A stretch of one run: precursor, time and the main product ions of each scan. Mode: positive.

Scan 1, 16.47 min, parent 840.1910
840.1951:1.000; 819.0311:0.053; 356.0700:0.043; 826.3044:0.041; 311.0097:0.031; 674.6967:0.028; 206.9167:0.027; 330.2143:0.026; 577.9050:0.025; 753.7248:0.024; 583.4333:0.022; 319.2228:0.021; 400.7760:0.021; 432.9721:0.021; 453.9068:0.021; 572.8940:0.021; 636.9716:0.021; 726.0146:0.021

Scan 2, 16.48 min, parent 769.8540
769.8500:1.000; 362.9308:0.304; 430.9109:0.151; 367.1172:0.119; 226.9484:0.110; 289.1798:0.085; 379.0807:0.068; 669.4095:0.068; 561.3600:0.062; 478.3067:0.060; 430.9241:0.057; 541.9835:0.057; 623.8035:0.057; 738.1411:0.057; 751.4861:0.057; 754.7404:0.057; 690.8398:0.054; 710.9572:0.054; 322.9722:0.051

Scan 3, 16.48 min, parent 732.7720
711.2451:1.000; 644.9163:0.882; 649.4531:0.844; 678.0341:0.647; 659.7999:0.490; 722.4420:0.490; 344.8696:0.412; 460.9035:0.412; 718.4727:0.412; 266.9814:0.392; 273.1376:0.392; 546.5339:0.392; 644.5814:0.392; 448.0946:0.373; 659.0820:0.373; 287.1639:0.353; 516.9683:0.353

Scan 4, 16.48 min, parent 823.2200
823.2245:1.000; 540.4449:0.069; 732.2113:0.068; 475.0241:0.033; 797.8715:0.033; 447.8909:0.032; 664.1633:0.028; 818.0688:0.028; 648.6759:0.027; 706.0557:0.027; 790.3311:0.027; 664.4245:0.025; 806.5142:0.025; 218.9277:0.024; 549.4916:0.024; 540.7829:0.022; 421.1169:0.021; 559.3126:0.021; 625.1812:0.021; 807.5236:0.021

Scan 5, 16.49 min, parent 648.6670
376.8417:1.000; 528.2355:0.921; 593.5428:0.842; 489.3876:0.789; 582.3844:0.631; 554.4468:0.579; 296.9879:0.552; 512.8889:0.552; 223.1680:0.526; 374.9214:0.526; 612.3171:0.500; 253.0249:0.473; 317.1378:0.473; 575.5121:0.473

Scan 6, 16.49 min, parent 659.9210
659.9299:1.000; 156.1913:0.090; 424.8967:0.090; 607.4033:0.060; 243.9450:0.056; 389.8833:0.056; 627.4297:0.054; 178.1342:0.051; 282.9794:0.051; 226.9439:0.049; 370.9617:0.045; 372.1646:0.043; 450.5190:0.043; 353.0856:0.039

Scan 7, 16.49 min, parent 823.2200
823.2183:1.000; 327.7785:0.047; 611.9145:0.044; 714.4515:0.037; 706.8129:0.036; 706.8347:0.030; 819.7260:0.029; 729.4549:0.028; 749.6093:0.025; 666.9209:0.024; 784.2521:0.024; 808.1627:0.024; 414.9328:0.023; 741.9580:0.023; 147.0045:0.022; 354.0243:0.022; 429.0219:0.022; 460.9109:0.022; 573.8870:0.022; 749.5103:0.022

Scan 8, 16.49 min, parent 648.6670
634.8274:1.000; 626.4456:0.811; 616.9160:0.730; 603.4644:0.703; 298.2794:0.676; 636.9043:0.541; 423.3355:0.514; 376.8497:0.486; 454.2643:0.486; 508.0475:0.486; 574.3283:0.486

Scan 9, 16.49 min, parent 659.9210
641.8851:1.000; 226.9602:0.886; 394.0286:0.591; 263.1623:0.477; 456.9232:0.455; 587.3146:0.432; 317.2010:0.409

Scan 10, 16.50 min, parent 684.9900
515.1888:1.000; 464.9130:0.769; 412.8553:0.731; 618.2703:0.615; 638.6943:0.558; 622.9731:0.519; 611.8531:0.461; 294.9418:0.442; 617.8889:0.442; 669.4704:0.442; 644.9972:0.423; 668.1795:0.423; 157.1211:0.404; 429.1363:0.404; 538.2579:0.404; 226.9495:0.385; 362.9233:0.385; 243.9379:0.366; 430.9039:0.366; 123.9449:0.346; 430.9225:0.346; 489.3398:0.346

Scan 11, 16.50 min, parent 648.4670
646.5830:1.000; 606.9039:0.300; 302.1828:0.282; 626.2006:0.273; 472.9282:0.236; 608.4856:0.227; 116.0875:0.218; 498.9583:0.218; 637.2043:0.218; 608.3948:0.209; 604.5806:0.173; 634.4042:0.173; 226.9553:0.164; 566.9936:0.164

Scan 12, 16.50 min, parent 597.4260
216.9258:1.000; 469.2790:0.778; 516.9816:0.778; 206.8942:0.722; 326.8847:0.667; 383.2181:0.639; 107.9688:0.583; 392.9220:0.583; 280.9325:0.556; 395.1082:0.556; 133.0898:0.528; 226.9501:0.528; 395.0677:0.528

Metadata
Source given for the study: cover crops
Preparation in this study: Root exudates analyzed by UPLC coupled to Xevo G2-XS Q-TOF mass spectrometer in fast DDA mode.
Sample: material: root exudate
Title: CoverCrop RootExudates LCMS/MS DDA
